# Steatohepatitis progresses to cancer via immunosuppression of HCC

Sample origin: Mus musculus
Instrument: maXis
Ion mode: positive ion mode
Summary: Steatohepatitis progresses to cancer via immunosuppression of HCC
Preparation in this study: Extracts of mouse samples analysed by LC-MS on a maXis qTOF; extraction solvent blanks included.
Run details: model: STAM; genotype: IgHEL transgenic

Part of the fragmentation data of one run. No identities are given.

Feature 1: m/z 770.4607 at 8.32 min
86.0985 (97) | 145.0600 (479) | 165.0928 (98) | 179.0680 (139) | 232.0528 (113) | 233.0626 (130) | 309.0869 (119) | 310.0743 (105) | 403.3580 (105) | 445.3641 (239) | 490.2449 (98) | 520.3793 (268) | 623.4047 (523) | 624.4089 (220) | 677.4162 (217) | 678.4193 (116) | 752.4560 (907) | 753.4565 (358) | 754.4568 (168) | 767.5262 (100) | 768.5247 (141) | 770.4627 (1000)

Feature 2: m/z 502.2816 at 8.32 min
95.0872 (77) | 124.0435 (114) | 199.1441 (66) | 327.2871 (493) | 328.2940 (99) | 339.2798 (97) | 381.2924 (63) | 397.2369 (172) | 415.2497 (374) | 430.3540 (59) | 433.2603 (563) | 434.2617 (59) | 451.2724 (1000) | 452.2769 (444) | 461.2538 (111) | 477.6850 (66) | 479.2673 (469) | 480.2718 (108) | 499.2988 (86) | 499.3477 (147) | 499.3874 (172) | 500.3707 (214)

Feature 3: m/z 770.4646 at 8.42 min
145.0588 (596) | 301.2100 (163) | 315.1852 (192) | 327.1024 (222) | 328.1037 (153) | 355.1240 (160) | 373.2250 (156) | 429.3201 (179) | 445.3663 (283) | 446.3779 (176) | 460.3302 (160) | 461.3447 (166) | 477.3326 (212) | 520.3967 (238) | 623.4058 (684) | 625.3975 (186) | 752.2987 (225) | 752.4580 (508) | 753.4501 (300) | 767.4888 (156) | 767.5286 (228) | 770.4670 (1000)

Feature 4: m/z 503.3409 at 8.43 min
145.1036 (173) | 201.1349 (142) | 209.1569 (161) | 314.2056 (157) | 315.2398 (136) | 323.3043 (142) | 327.2847 (145) | 328.2935 (247) | 341.3019 (281) | 433.2585 (194) | 443.2551 (164) | 444.2603 (167) | 451.2719 (645) | 452.2908 (182) | 461.2657 (1000) | 462.2678 (194) | 484.3317 (161) | 500.3352 (386) | 500.3995 (142) | 501.2329 (176) | 501.3344 (784) | 503.3344 (731)

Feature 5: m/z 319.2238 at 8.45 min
97.0402 (81) | 105.0714 (66) | 109.1003 (92) | 157.9612 (68) | 166.9970 (97) | 181.1213 (71) | 183.1185 (87) | 187.1098 (84) | 203.0640 (73) | 241.1946 (68) | 249.2225 (71) | 259.2536 (89) | 272.2062 (68) | 279.2787 (102) | 281.1917 (87) | 291.2841 (87) | 293.1770 (84) | 295.1655 (100) | 296.1873 (108) | 303.2247 (73) | 305.2928 (81) | 319.2199 (1000)

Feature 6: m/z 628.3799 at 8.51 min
122.0602 (268) | 140.0690 (177) | 181.0981 (181) | 188.0910 (252) | 193.1081 (138) | 220.0329 (323) | 221.1525 (157) | 276.0646 (406) | 309.1659 (189) | 374.2503 (142) | 438.3428 (142) | 477.8043 (142) | 527.2384 (146) | 544.3413 (988) | 545.3546 (201) | 574.3708 (189) | 583.3362 (142) | 592.3590 (291) | 625.3126 (165) | 625.3745 (173) | 626.5026 (217) | 628.3833 (1000)

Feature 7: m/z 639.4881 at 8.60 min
130.0651 (56) | 135.1200 (89) | 321.2094 (253) | 339.2196 (822) | 340.2239 (155) | 345.2407 (61) | 346.3629 (45) | 355.2141 (46) | 357.2288 (1000) | 358.2363 (198) | 359.2326 (57) | 360.2405 (46) | 375.2413 (423) | 376.2534 (72) | 457.3150 (39) | 475.3210 (51) | 623.4274 (54) | 636.3687 (73) | 636.5115 (67) | 637.4559 (41) | 637.5384 (44) | 639.4859 (971)

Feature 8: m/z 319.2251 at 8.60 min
76.0460 (406) | 83.0480 (580) | 85.1008 (638) | 97.1008 (464) | 111.0807 (348) | 113.1026 (420) | 137.1093 (333) | 140.0861 (493) | 149.1367 (391) | 151.1066 (435) | 163.1505 (377) | 167.0240 (362) | 171.1426 (609) | 247.2375 (565) | 259.1194 (420) | 265.2487 (1000) | 282.2787 (377) | 283.2632 (841) | 284.2769 (348) | 299.2634 (348) | 309.6891 (435) | 317.1705 (522)

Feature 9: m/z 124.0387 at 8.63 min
84.0584 (76) | 124.0382 (1000)

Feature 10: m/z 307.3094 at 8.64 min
80.0581 (40) | 86.9741 (40) | 109.0986 (34) | 139.1491 (48) | 154.9437 (33) | 166.9809 (39) | 167.1071 (36) | 177.1320 (32) | 192.1217 (29) | 193.0614 (32) | 199.0112 (28) | 263.2375 (37) | 276.1342 (28) | 287.1552 (48) | 292.2584 (135) | 297.1744 (40) | 305.1398 (37) | 305.1816 (42) | 305.2086 (29) | 305.2556 (34) | 305.2872 (50) | 307.3090 (1000)

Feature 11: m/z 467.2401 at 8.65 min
85.0298 (90) | 98.9859 (204) | 121.1023 (123) | 143.0867 (114) | 149.0962 (218) | 151.0700 (94) | 155.0109 (341) | 173.0238 (132) | 229.0513 (94) | 278.1909 (101) | 283.1703 (108) | 375.2446 (99) | 411.3589 (94) | 425.3041 (378) | 430.3657 (132) | 446.4140 (92) | 447.3491 (202) | 450.3379 (303) | 464.3362 (94) | 465.2997 (134) | 465.3493 (174) | 467.2386 (1000)

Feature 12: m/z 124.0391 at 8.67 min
83.0611 (63) | 124.0395 (1000)

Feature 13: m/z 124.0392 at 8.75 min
113.9671 (106) | 124.0385 (1000)

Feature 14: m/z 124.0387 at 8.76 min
80.0503 (79) | 124.0384 (1000)

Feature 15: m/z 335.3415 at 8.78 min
86.0739 (38) | 131.0833 (27) | 151.0944 (30) | 172.1690 (29) | 180.1565 (51) | 207.1310 (42) | 256.1993 (28) | 273.1577 (29) | 277.2241 (39) | 279.2763 (42) | 297.2262 (40) | 301.2101 (32) | 301.7247 (41) | 319.1869 (30) | 320.0475 (38) | 321.2810 (28) | 324.2131 (31) | 326.1800 (31) | 331.2002 (31) | 333.2980 (32) | 333.3267 (97) | 335.3403 (1000)

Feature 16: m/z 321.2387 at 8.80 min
89.0613 (57) | 113.0980 (39) | 121.0767 (36) | 124.1026 (40) | 125.0988 (43) | 137.0597 (33) | 143.1205 (36) | 150.1047 (51) | 151.0938 (87) | 157.0925 (36) | 184.0758 (48) | 186.2207 (46) | 207.1677 (36) | 247.2446 (59) | 265.2545 (33) | 273.1895 (48) | 279.1463 (45) | 281.1535 (81) | 283.2610 (34) | 287.2287 (40) | 319.2080 (85) | 321.2403 (1000)

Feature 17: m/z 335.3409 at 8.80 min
81.0713 (49) | 137.1071 (26) | 153.1399 (20) | 154.1264 (20) | 179.1579 (24) | 192.1763 (20) | 205.1377 (30) | 231.0841 (28) | 245.1045 (31) | 248.1244 (31) | 249.2307 (21) | 265.7040 (22) | 271.1645 (33) | 280.2886 (20) | 291.2712 (26) | 295.2150 (26) | 319.2906 (20) | 333.0170 (23) | 333.2026 (20) | 333.3243 (154) | 333.7487 (25) | 335.3419 (1000)

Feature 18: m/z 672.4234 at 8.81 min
183.9789 (63) | 215.1794 (87) | 220.0364 (1000) | 221.0406 (147) | 221.1171 (60) | 222.1482 (77) | 268.0561 (511) | 269.0647 (68) | 286.0674 (548) | 304.0769 (863) | 305.0774 (147) | 321.2379 (128) | 369.3539 (193) | 370.3514 (75) | 375.2553 (65) | 590.4532 (60) | 591.4671 (63) | 654.4122 (75) | 669.4205 (174) | 670.4675 (153) | 670.5222 (64) | 672.4270 (570)

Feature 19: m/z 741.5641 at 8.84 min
321.2386 (1000) | 322.2419 (299) | 441.2890 (67) | 441.3256 (39) | 443.3089 (191) | 444.3182 (38)

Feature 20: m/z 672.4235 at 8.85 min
96.0528 (61) | 147.1169 (107) | 188.0940 (97) | 189.1625 (64) | 220.0346 (1000) | 268.0557 (408) | 273.2608 (91) | 286.0648 (464) | 304.0784 (755) | 305.0833 (173) | 321.2389 (117) | 369.3503 (259) | 376.3148 (84) | 377.2726 (63) | 378.2632 (85) | 592.4347 (68) | 636.4005 (63) | 669.3888 (70) | 669.4436 (123) | 669.5577 (71) | 670.5175 (61) | 672.4254 (604)

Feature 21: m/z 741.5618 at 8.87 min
321.2381 (1000) | 322.2398 (234) | 323.2424 (34) | 441.2910 (69) | 441.3311 (40) | 443.3116 (144)

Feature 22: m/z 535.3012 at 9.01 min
95.0943 (40) | 104.1059 (54) | 176.9938 (122) | 184.0729 (162) | 189.1594 (33) | 195.0025 (196) | 269.0403 (74) | 286.1023 (37) | 299.2052 (45) | 341.3054 (103) | 342.3112 (62) | 355.2001 (42) | 365.3036 (33) | 383.3134 (33) | 443.2544 (63) | 481.3683 (36) | 532.3314 (50) | 532.3839 (138) | 533.3165 (59) | 533.3777 (182) | 533.5786 (45) | 535.2993 (1000)

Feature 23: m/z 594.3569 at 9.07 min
112.0414 (162) | 130.0503 (176) | 136.0437 (539) | 139.0777 (158) | 159.0747 (201) | 163.1445 (158) | 169.0607 (327) | 175.0501 (204) | 193.0655 (1000) | 194.0630 (183) | 246.0731 (187) | 304.0910 (292) | 322.1074 (666) | 341.2294 (180) | 381.3547 (162) | 551.2717 (239) | 559.4729 (162) | 591.3942 (260) | 591.4556 (222) | 591.4976 (260) | 592.5056 (204) | 594.3505 (373)

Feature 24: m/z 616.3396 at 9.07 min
212.7635 (50) | 220.0826 (46) | 223.1622 (46) | 279.2395 (93) | 297.0938 (75) | 317.0989 (56) | 321.2404 (91) | 337.2011 (48) | 344.0759 (75) | 345.1442 (49) | 438.3293 (48) | 441.3531 (52) | 540.0768 (46) | 595.4542 (52) | 597.4418 (57) | 598.3784 (50) | 599.3351 (69) | 613.4298 (102) | 613.4933 (95) | 614.3631 (90) | 614.4053 (151) | 616.3355 (1000)

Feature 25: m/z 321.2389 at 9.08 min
121.1007 (60) | 123.1186 (86) | 124.1040 (63) | 151.1142 (79) | 175.0565 (92) | 183.0384 (65) | 193.0654 (81) | 256.1573 (92) | 259.1312 (79) | 270.1693 (81) | 278.7039 (76) | 280.2949 (68) | 281.2516 (84) | 283.2773 (65) | 285.1256 (73) | 302.1029 (65) | 305.2455 (118) | 307.8640 (84) | 313.1031 (71) | 319.1296 (65) | 319.1926 (128) | 321.2402 (1000)

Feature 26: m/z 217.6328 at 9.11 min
83.0516 (85) | 86.9828 (123) | 98.9768 (156) | 99.0836 (152) | 109.1024 (81) | 112.9906 (76) | 119.0021 (100) | 119.0849 (213) | 121.1000 (133) | 131.0000 (455) | 133.9253 (76) | 149.0090 (322) | 149.0713 (133) | 151.0516 (114) | 161.1233 (118) | 165.1030 (152) | 167.0249 (398) | 174.1024 (152) | 192.1163 (194) | 197.1149 (303) | 206.1232 (1000) | 207.1211 (128)

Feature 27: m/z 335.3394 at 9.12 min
111.1118 (18) | 121.1016 (26) | 147.1188 (22) | 149.0098 (27) | 149.1271 (20) | 193.1671 (18) | 199.1346 (18) | 227.0989 (27) | 236.0451 (16) | 241.2627 (16) | 283.1396 (18) | 293.2942 (17) | 308.1820 (21) | 310.2241 (22) | 312.1496 (18) | 312.7128 (17) | 314.7213 (31) | 317.2047 (39) | 319.3104 (18) | 333.1892 (19) | 333.3243 (46) | 335.3404 (1000)

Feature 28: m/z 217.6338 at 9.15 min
123.0747 (75) | 131.0028 (292) | 134.0597 (75) | 140.9925 (62) | 149.0101 (190) | 157.0970 (80) | 167.0211 (127) | 174.1145 (187) | 183.1112 (771) | 189.8170 (62) | 192.1199 (1000) | 194.1352 (82) | 194.7836 (75) | 194.8412 (70) | 195.1227 (85) | 197.1173 (180) | 200.0706 (77) | 201.1197 (85) | 204.1263 (145) | 206.1284 (202) | 213.0839 (82) | 215.1405 (82)

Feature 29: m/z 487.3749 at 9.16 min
139.1179 (35) | 189.1262 (36) | 197.0835 (90) | 209.1328 (30) | 231.1297 (32) | 234.0869 (87) | 267.1828 (34) | 339.2903 (32) | 351.7035 (44) | 455.3040 (41) | 467.3133 (50) | 468.3038 (40) | 469.3316 (37) | 473.3563 (39) | 481.8763 (31) | 484.3029 (32) | 484.3410 (38) | 484.4001 (49) | 485.2313 (34) | 485.3242 (566) | 485.4214 (57) | 487.3710 (1000)

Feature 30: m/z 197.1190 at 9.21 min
81.0621 (123) | 89.0590 (100) | 93.0691 (188) | 95.0870 (100) | 97.0641 (107) | 107.0842 (226) | 109.0949 (103) | 111.0789 (100) | 130.9981 (506) | 137.0511 (115) | 140.9960 (92) | 147.1104 (123) | 149.0119 (1000) | 149.1338 (153) | 158.9588 (84) | 167.0216 (494) | 172.9762 (115) | 174.1123 (322) | 185.0327 (253) | 192.1182 (460) | 195.0658 (88) | 197.1215 (429)

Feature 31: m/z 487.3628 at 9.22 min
82.0586 (36) | 132.1009 (35) | 139.0742 (35) | 223.1681 (60) | 234.0885 (76) | 235.0862 (58) | 262.1511 (32) | 277.2169 (38) | 313.7336 (29) | 413.3423 (30) | 447.2689 (38) | 469.3298 (41) | 471.3398 (46) | 484.3079 (46) | 484.3462 (47) | 484.4027 (39) | 484.4309 (50) | 485.2164 (47) | 485.2867 (555) | 485.3231 (525) | 485.4164 (78) | 487.3582 (1000)

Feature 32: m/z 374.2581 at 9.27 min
81.0708 (144) | 121.0323 (89) | 130.9996 (258) | 151.1448 (139) | 161.1362 (122) | 171.0169 (111) | 195.1297 (108) | 207.1798 (86) | 243.1432 (83) | 245.2236 (271) | 246.2386 (122) | 258.1148 (105) | 263.2319 (310) | 319.1884 (199) | 320.2002 (94) | 321.1889 (89) | 333.2329 (122) | 337.2088 (305) | 337.2708 (86) | 355.2138 (108) | 355.2723 (211) | 374.2560 (1000)

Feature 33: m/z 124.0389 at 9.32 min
122.0222 (51) | 124.0395 (1000)

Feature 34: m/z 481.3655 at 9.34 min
149.1335 (73) | 184.0719 (94) | 192.1103 (72) | 206.1133 (66) | 209.1718 (75) | 260.1047 (84) | 281.0427 (86) | 283.1853 (75) | 339.2881 (92) | 401.3351 (67) | 445.3372 (101) | 447.2871 (123) | 460.2885 (75) | 463.3454 (103) | 465.3617 (222) | 478.3463 (115) | 478.3980 (81) | 479.2793 (206) | 479.3195 (111) | 479.3480 (181) | 479.4077 (119) | 481.3688 (1000)

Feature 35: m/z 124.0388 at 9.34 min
123.0882 (103) | 124.0386 (1000) | 124.0870 (560)

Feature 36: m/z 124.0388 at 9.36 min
123.0555 (86) | 123.0950 (43) | 124.0387 (1000) | 124.0866 (584)

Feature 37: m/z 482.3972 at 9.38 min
81.0686 (40) | 181.1258 (43) | 189.1298 (48) | 194.1203 (147) | 206.1180 (111) | 207.1248 (48) | 223.1785 (44) | 234.1451 (44) | 338.2376 (55) | 339.2928 (86) | 354.2388 (52) | 409.3052 (41) | 428.3323 (44) | 429.3367 (66) | 462.3299 (55) | 462.3581 (83) | 479.3044 (52) | 479.3965 (83) | 480.2490 (61) | 480.3057 (46) | 480.3789 (256) | 482.3960 (1000)

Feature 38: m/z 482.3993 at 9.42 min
81.0719 (44) | 117.0716 (54) | 165.0883 (49) | 195.1191 (34) | 206.1155 (103) | 207.1195 (43) | 208.1002 (34) | 208.1311 (62) | 209.1347 (54) | 219.0992 (37) | 222.1495 (99) | 259.1646 (66) | 283.1829 (43) | 411.3443 (34) | 447.3489 (36) | 461.3232 (40) | 479.2727 (49) | 479.3015 (35) | 479.3737 (57) | 480.2864 (38) | 480.3811 (348) | 482.3991 (1000)

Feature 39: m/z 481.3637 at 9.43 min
121.0644 (113) | 175.1475 (98) | 194.1155 (189) | 199.0854 (130) | 206.1198 (231) | 208.1319 (138) | 219.1756 (103) | 234.0880 (113) | 248.1663 (120) | 258.1586 (130) | 287.0706 (101) | 290.6805 (103) | 291.2084 (103) | 426.3456 (140) | 427.2803 (133) | 443.3499 (138) | 462.3720 (135) | 463.3409 (113) | 479.2877 (106) | 479.3296 (265) | 479.3731 (317) | 481.3640 (1000)

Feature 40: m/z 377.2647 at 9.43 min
81.0690 (65) | 105.0308 (61) | 122.0585 (59) | 137.0786 (57) | 150.0394 (57) | 161.0856 (53) | 161.9818 (69) | 195.1157 (51) | 218.1587 (55) | 239.1546 (65) | 247.2325 (65) | 263.1998 (57) | 282.0088 (57) | 308.3418 (75) | 313.1708 (61) | 318.7749 (59) | 334.1787 (53) | 355.1994 (65) | 357.2699 (86) | 375.2906 (53) | 375.3649 (212) | 377.2686 (1000)

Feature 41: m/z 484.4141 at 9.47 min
95.0866 (37) | 194.1148 (40) | 196.1308 (46) | 206.1176 (138) | 481.3705 (129) | 482.3974 (1000) | 484.4131 (974)

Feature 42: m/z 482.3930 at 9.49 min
107.0177 (28) | 149.1326 (55) | 178.0943 (34) | 180.0991 (30) | 183.0394 (39) | 194.1157 (154) | 196.1314 (40) | 205.0883 (27) | 206.1157 (126) | 208.1322 (74) | 219.1769 (35) | 243.0870 (28) | 299.0532 (42) | 303.1427 (31) | 327.2596 (40) | 345.2546 (29) | 427.2818 (31) | 447.3385 (30) | 479.3099 (36) | 480.3520 (38) | 480.3972 (95) | 482.3961 (1000)

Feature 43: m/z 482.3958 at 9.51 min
105.0710 (43) | 139.0759 (35) | 149.1340 (32) | 167.0197 (27) | 167.0793 (29) | 177.1360 (34) | 194.1174 (72) | 202.1759 (24) | 206.1151 (89) | 208.1323 (34) | 209.1353 (35) | 220.1317 (39) | 224.0566 (28) | 258.1519 (29) | 298.0804 (29) | 317.1952 (27) | 372.1013 (28) | 464.3393 (28) | 471.8416 (26) | 479.3438 (35) | 480.3915 (46) | 482.3931 (1000)

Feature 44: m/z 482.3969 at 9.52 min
123.1176 (33) | 135.1158 (34) | 179.0660 (35) | 194.1189 (99) | 196.1308 (47) | 206.1156 (51) | 207.0272 (34) | 220.1332 (72) | 225.0434 (42) | 243.2365 (39) | 245.1209 (32) | 258.1581 (87) | 299.0592 (34) | 427.3185 (43) | 447.3319 (46) | 462.3625 (44) | 465.3550 (36) | 467.3737 (37) | 479.3442 (35) | 480.2328 (42) | 480.3724 (143) | 482.3961 (1000)

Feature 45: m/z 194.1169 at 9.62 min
130.9975 (49) | 135.0431 (140) | 157.0008 (68) | 177.0738 (33) | 194.1148 (1000)

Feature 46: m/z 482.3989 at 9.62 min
147.0440 (21) | 194.1169 (37) | 197.0784 (33) | 205.0880 (30) | 220.1287 (29) | 221.1157 (23) | 225.1996 (23) | 232.0947 (22) | 235.1706 (25) | 258.1567 (41) | 262.7726 (26) | 298.0892 (23) | 303.0332 (22) | 447.3399 (22) | 463.3519 (33) | 464.3853 (250) | 465.3896 (38) | 479.3058 (29) | 479.3653 (22) | 479.4017 (22) | 480.3568 (36) | 482.3989 (1000)

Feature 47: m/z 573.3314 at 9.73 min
138.0484 (19) | 159.0985 (17) | 173.1329 (20) | 184.0723 (24) | 196.0546 (20) | 210.0659 (22) | 221.8592 (17) | 242.0480 (18) | 267.0970 (30) | 300.0705 (20) | 301.0826 (75) | 432.3963 (23) | 529.3166 (32) | 530.3099 (18) | 532.3512 (18) | 557.4462 (23) | 570.3860 (35) | 570.4436 (22) | 571.3148 (25) | 571.3900 (58) | 571.4694 (20) | 573.3327 (1000)

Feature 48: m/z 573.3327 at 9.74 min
123.1135 (29) | 140.0718 (33) | 146.0963 (35) | 151.1186 (22) | 196.0490 (21) | 235.1658 (21) | 242.0437 (41) | 263.0835 (27) | 267.0878 (25) | 301.0828 (84) | 313.2510 (27) | 366.2372 (27) | 519.3520 (21) | 549.3492 (21) | 555.3251 (25) | 556.4554 (28) | 557.4480 (25) | 570.3739 (26) | 570.4148 (22) | 570.4694 (27) | 571.3979 (126) | 573.3316 (1000)

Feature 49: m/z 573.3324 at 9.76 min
107.0709 (27) | 109.1066 (51) | 155.0715 (32) | 158.0273 (32) | 166.0930 (38) | 191.1037 (26) | 196.0621 (29) | 202.1320 (29) | 269.1212 (34) | 279.2205 (32) | 301.0723 (70) | 428.3118 (35) | 485.2241 (32) | 529.3019 (43) | 530.2964 (37) | 540.4410 (34) | 553.4071 (40) | 555.2634 (29) | 570.4026 (46) | 571.3406 (55) | 571.3950 (183) | 573.3303 (1000)

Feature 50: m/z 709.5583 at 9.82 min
353.2659 (837) | 354.2688 (175) | 355.2681 (30) | 379.2803 (1000) | 380.2863 (174) | 381.2857 (31) | 706.4670 (53) | 707.4437 (32)

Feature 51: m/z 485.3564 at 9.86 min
152.0960 (19) | 171.0458 (15) | 191.1006 (42) | 196.1349 (19) | 197.0791 (48) | 219.0943 (19) | 231.1419 (15) | 314.2539 (15) | 321.2767 (113) | 322.2746 (47) | 459.3395 (16) | 462.4977 (14) | 464.2675 (23) | 464.3881 (68) | 465.3726 (29) | 469.3326 (16) | 482.3123 (21) | 482.3915 (171) | 483.3037 (67) | 483.3413 (140) | 483.3825 (324) | 485.3581 (1000)

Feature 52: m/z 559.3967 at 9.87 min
101.0729 (29) | 126.0196 (35) | 131.0885 (44) | 140.0645 (62) | 155.0046 (28) | 202.0368 (29) | 300.2238 (35) | 413.2528 (32) | 448.9495 (32) | 501.3379 (61) | 512.3725 (32) | 528.0546 (33) | 538.3514 (31) | 538.4314 (36) | 539.3481 (40) | 540.3653 (67) | 541.3784 (72) | 541.4436 (41) | 556.2865 (57) | 556.3821 (120) | 557.3790 (527) | 559.3968 (1000)

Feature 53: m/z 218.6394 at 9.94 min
83.0879 (168) | 93.0716 (115) | 95.0865 (183) | 97.1032 (99) | 105.0439 (65) | 116.9838 (134) | 131.0000 (355) | 135.1170 (195) | 149.0119 (786) | 149.1372 (103) | 151.0592 (107) | 160.0806 (126) | 167.0221 (244) | 175.1066 (88) | 198.1258 (122) | 207.1310 (1000) | 216.1371 (145) | 217.1055 (115) | 217.1279 (95)

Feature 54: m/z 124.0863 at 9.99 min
123.0562 (115) | 123.0928 (116) | 124.0394 (1000) | 124.0854 (378)

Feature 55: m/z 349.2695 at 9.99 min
81.0771 (63) | 114.1019 (50) | 135.1178 (106) | 175.1508 (72) | 191.1423 (47) | 200.1532 (52) | 259.1181 (63) | 274.2053 (52) | 285.0941 (54) | 287.2733 (54) | 304.2629 (43) | 306.2680 (65) | 308.2657 (47) | 315.2800 (72) | 329.2900 (61) | 330.2750 (45) | 330.9550 (61) | 333.2887 (61) | 340.2265 (59) | 347.1324 (50) | 347.2587 (196) | 349.2654 (1000)

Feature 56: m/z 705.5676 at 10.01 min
140.0676 (30) | 345.2564 (35) | 346.2389 (44) | 349.2227 (59) | 349.2687 (708) | 350.2999 (1000) | 351.3073 (188) | 352.2985 (46) | 353.2605 (35) | 376.2815 (38) | 379.2798 (424) | 380.2815 (60) | 702.4212 (53) | 702.4750 (41) | 703.3536 (33) | 703.4143 (97) | 703.4588 (116)

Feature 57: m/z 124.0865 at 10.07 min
102.9576 (53) | 124.0867 (1000)

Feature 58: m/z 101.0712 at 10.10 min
97.0305 (118) | 98.0060 (92) | 101.0723 (1000)

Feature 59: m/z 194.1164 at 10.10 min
115.8926 (62) | 121.0753 (119) | 135.0459 (465) | 148.0703 (133) | 154.9480 (93) | 159.0802 (217) | 177.0980 (111) | 181.1103 (142) | 194.1188 (1000)

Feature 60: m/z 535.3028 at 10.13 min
119.0827 (35) | 132.1047 (23) | 142.0243 (24) | 165.0948 (17) | 188.1105 (25) | 251.0673 (17) | 251.0891 (20) | 261.2231 (27) | 393.2556 (21) | 409.1813 (18) | 454.2816 (17) | 461.3116 (17) | 470.2553 (18) | 481.3621 (22) | 491.3225 (19) | 516.3096 (17) | 517.3893 (22) | 532.3927 (46) | 532.4702 (22) | 533.3250 (42) | 533.3788 (136) | 535.3024 (1000)

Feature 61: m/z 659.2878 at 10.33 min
95.0534 (22) | 117.0938 (21) | 120.0839 (31) | 133.0883 (28) | 149.0816 (22) | 339.2856 (338) | 340.2889 (97) | 344.2620 (25) | 345.2157 (25) | 382.2906 (27) | 583.2490 (26) | 611.5038 (21) | 638.4467 (24) | 639.3080 (39) | 641.4713 (22) | 656.3751 (26) | 656.4787 (44) | 656.5223 (33) | 657.3884 (33) | 657.4660 (82) | 657.5255 (21) | 659.2840 (1000)

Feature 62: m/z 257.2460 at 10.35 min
85.1069 (91) | 97.0671 (94) | 103.0793 (152) | 139.1119 (97) | 145.1228 (81) | 187.1009 (84) | 257.2433 (1000)

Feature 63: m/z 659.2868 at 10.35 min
123.1184 (44) | 339.2263 (36) | 339.2873 (1000) | 340.2895 (419) | 341.2895 (78) | 347.2487 (60) | 387.3271 (83) | 640.4476 (32) | 656.4683 (52) | 657.4656 (140) | 657.5066 (77) | 659.2886 (841)
